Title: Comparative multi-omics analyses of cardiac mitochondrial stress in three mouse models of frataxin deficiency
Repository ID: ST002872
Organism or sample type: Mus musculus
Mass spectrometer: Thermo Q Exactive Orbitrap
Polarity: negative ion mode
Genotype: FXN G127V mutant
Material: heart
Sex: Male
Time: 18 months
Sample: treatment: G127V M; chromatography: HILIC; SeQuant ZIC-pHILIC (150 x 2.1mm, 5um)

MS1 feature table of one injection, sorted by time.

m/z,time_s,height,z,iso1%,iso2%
249.061,299,1.1e4,-,-,-
264.044,301,5.5e4,-,-,-
288.089,301,4.0e4,-,-,-
238.087,301,2.2e4,-,-,-
266.041,301,2.0e4,-,-,-
389.291,301,1.2e4,-,-,-
364.075,301,1.0e4,-,-,-
290.068,302,1.5e4,-,-,-
191.010,302,1.4e4,-,-,-
100.012,302,1.1e4,-,-,-
349.021,302,1.1e4,-,-,-
106.041,303,1.5e4,-,-,-
269.081,303,1.5e4,-,-,-
119.976,303,1.3e4,-,-,-
154.037,303,1.3e4,-,-,-
417.322,303,1.2e4,-,-,-
181.050,303,1.2e4,-,-,-
217.035,303,1.1e4,-,-,-
246.078,305,1.8e4,-,-,-
108.997,305,1.4e4,-,-,-
117.075,305,1.3e4,-,-,-
119.039,306,1.6e4,-,-,-
177.034,306,1.4e4,-,-,-
151.008,306,1.3e4,-,-,-
225.040,306,1.2e4,-,-,-
170.011,307,1.2e4,-,-,-
112.988,310,2.3e4,-,-,-
154.034,310,1.3e4,-,-,-
119.031,310,1.2e4,-,-,-
202.015,310,1.2e4,-,-,-
141.011,311,1.8e4,-,-,-
226.049,311,1.5e4,-,-,-
340.987,311,1.3e4,-,-,-
168.914,312,1.8e4,-,-,-
256.996,312,1.6e4,-,-,-
431.047,312,1.4e4,-,-,-
473.182,312,1.4e4,-,-,-
359.014,312,1.3e4,-,-,-
250.093,312,1.3e4,-,-,-
235.046,312,1.2e4,-,-,-
87.045,314,9.6e4,-,-,-
158.118,314,4.9e4,-,-,-
188.002,314,3.9e4,-,-,-
253.093,314,1.4e4,-,-,-
187.072,314,1.0e4,-,-,-
209.045,315,2.8e4,-,-,-
230.140,315,1.4e4,-,-,-
127.999,315,1.2e4,-,-,-
109.000,316,4.1e4,-,-,-
150.044,316,2.2e4,-,-,-
109.034,316,1.8e4,-,-,-
290.161,316,1.7e4,-,-,-
110.044,316,1.6e4,-,-,-
144.038,316,1.5e4,-,-,-
119.976,316,1.4e4,-,-,-
188.093,316,1.4e4,-,-,-
239.067,317,1.7e4,-,-,-
125.007,317,1.5e4,-,-,-
145.999,317,1.4e4,-,-,-
127.001,319,7.9e4,-,-,-
118.969,319,7.6e4,-,-,-
134.041,319,4.3e4,-,-,-
134.052,319,3.0e4,-,-,-
137.967,319,2.5e4,-,-,-
557.257,319,2.0e4,-,-,-
152.071,319,1.4e4,-,-,-
213.150,319,1.3e4,-,-,-
212.056,319,1.2e4,-,-,-
115.023,319,1.2e4,-,-,-
190.054,320,5.5e4,-,-,-
267.086,320,4.8e4,-,-,-
138.031,320,4.0e4,-,-,-
125.900,320,2.6e4,-,-,-
541.172,320,2.4e4,-,-,-
112.988,320,2.2e4,-,-,-
166.026,320,1.9e4,-,-,-
234.033,320,1.5e4,-,-,-
186.077,320,1.2e4,-,-,-
380.082,321,3.0e4,-,-,-
267.108,321,2.4e4,-,-,-
370.074,321,1.6e4,-,-,-
152.986,321,1.6e4,-,-,-
219.977,322,5.5e4,-,-,-
81.529,322,3.9e4,-,-,-
324.048,322,3.2e4,-,-,-
490.103,322,2.2e4,-,-,-
192.103,322,1.8e4,-,-,-
125.047,322,1.6e4,-,-,-
145.062,322,1.5e4,-,-,-
348.092,323,1.1e5,1,16,-
408.101,323,8.1e4,-,-,-
430.095,323,3.8e4,-,-,-
309.096,323,3.1e4,-,-,-
384.152,323,2.3e4,-,-,-
364.066,323,2.1e4,-,-,-
155.010,323,1.9e4,-,-,-
206.046,323,1.9e4,-,-,-
107.956,323,1.7e4,-,-,-
406.051,323,1.7e4,-,-,-
427.053,323,1.5e4,-,-,-
173.118,323,1.4e4,-,-,-
75.518,323,1.4e4,-,-,-
202.029,323,1.4e4,-,-,-
408.113,325,6.4e4,-,-,-
392.088,325,4.7e4,-,-,-
107.036,325,3.6e4,-,-,-
149.010,325,2.9e4,-,-,-
366.014,325,2.4e4,-,-,-
326.266,325,2.3e4,-,-,-
424.078,325,2.3e4,-,-,-
263.012,325,2.2e4,-,-,-
150.003,325,2.1e4,-,-,-
141.067,325,1.5e4,-,-,-
100.012,325,1.4e4,-,-,-
223.020,326,1.1e5,-,-,-
143.991,326,9.7e4,-,-,-
156.991,326,7.8e4,-,-,-
134.042,326,5.0e4,-,-,-
305.023,326,3.4e4,-,-,-
146.013,326,2.5e4,-,-,-
134.088,326,2.1e4,-,-,-
302.089,326,1.7e4,-,-,-
274.962,327,4.6e4,-,-,-
204.000,327,2.6e4,-,-,-
302.052,327,2.5e4,-,-,-
133.992,327,2.3e4,-,-,-
222.937,327,1.8e4,-,-,-
490.117,327,1.7e4,-,-,-
124.015,327,1.7e4,-,-,-
280.978,327,1.4e4,-,-,-
409.103,328,2.4e4,-,-,-
172.025,328,1.8e4,-,-,-
277.144,328,1.5e4,-,-,-
352.104,328,1.5e4,-,-,-
168.005,330,6.4e4,-,-,-
198.975,330,2.5e4,-,-,-
111.028,330,1.9e4,-,-,-
246.057,330,1.4e4,-,-,-
198.077,330,1.3e4,-,-,-
131.054,330,1.2e4,-,-,-
215.994,330,1.1e4,-,-,-
109.000,331,3.5e4,-,-,-
301.981,331,2.5e4,-,-,-
195.933,331,2.5e4,-,-,-
167.021,331,2.4e4,-,-,-
286.003,331,2.2e4,-,-,-
172.021,331,1.5e4,-,-,-
209.056,331,1.4e4,-,-,-
173.056,331,1.3e4,-,-,-
149.977,331,1.2e4,-,-,-
119.038,331,1.1e4,-,-,-
194.955,332,3.4e4,-,-,-
134.053,332,3.1e4,-,-,-
258.984,332,2.9e4,-,-,-
210.044,332,2.1e4,-,-,-
300.009,332,1.8e4,-,-,-
276.958,332,1.6e4,-,-,-
128.039,332,1.4e4,-,-,-
206.067,332,1.3e4,-,-,-
146.046,333,8.3e4,-,-,-
153.981,333,1.9e4,-,-,-
168.914,333,1.5e4,-,-,-
383.983,333,1.3e4,-,-,-
199.072,333,1.1e4,-,-,-
197.042,335,5.2e4,-,-,-
170.024,335,4.4e4,-,-,-
182.023,335,2.8e4,-,-,-
178.978,335,2.5e4,-,-,-
127.034,336,1.7e4,-,-,-
149.989,337,6.7e4,-,-,-
310.114,337,1.7e4,-,-,-
218.049,337,1.5e4,-,-,-
132.038,337,1.5e4,-,-,-
151.008,337,1.5e4,-,-,-
140.072,337,1.4e4,-,-,-
144.045,337,1.4e4,-,-,-
135.056,337,1.4e4,-,-,-
181.050,339,1.4e4,-,-,-
145.025,339,1.2e4,-,-,-
109.000,340,3.6e4,-,-,-
188.071,340,2.1e4,-,-,-
126.970,340,1.3e4,-,-,-
128.018,340,1.3e4,-,-,-
119.976,340,1.2e4,-,-,-
334.187,341,2.0e4,-,-,-
141.023,343,1.7e4,-,-,-
150.948,343,1.6e4,-,-,-
125.044,343,1.3e4,-,-,-
159.041,343,1.1e4,-,-,-
106.981,343,9.8e3,-,-,-
112.056,344,2.1e4,-,-,-
177.048,344,1.8e4,-,-,-
281.248,344,1.5e4,-,-,-
109.009,344,1.4e4,-,-,-
260.981,344,1.4e4,-,-,-
162.982,344,1.3e4,-,-,-
431.047,344,1.2e4,-,-,-
199.134,344,1.2e4,-,-,-
198.041,344,9.8e3,-,-,-
356.965,345,2.3e4,-,-,-
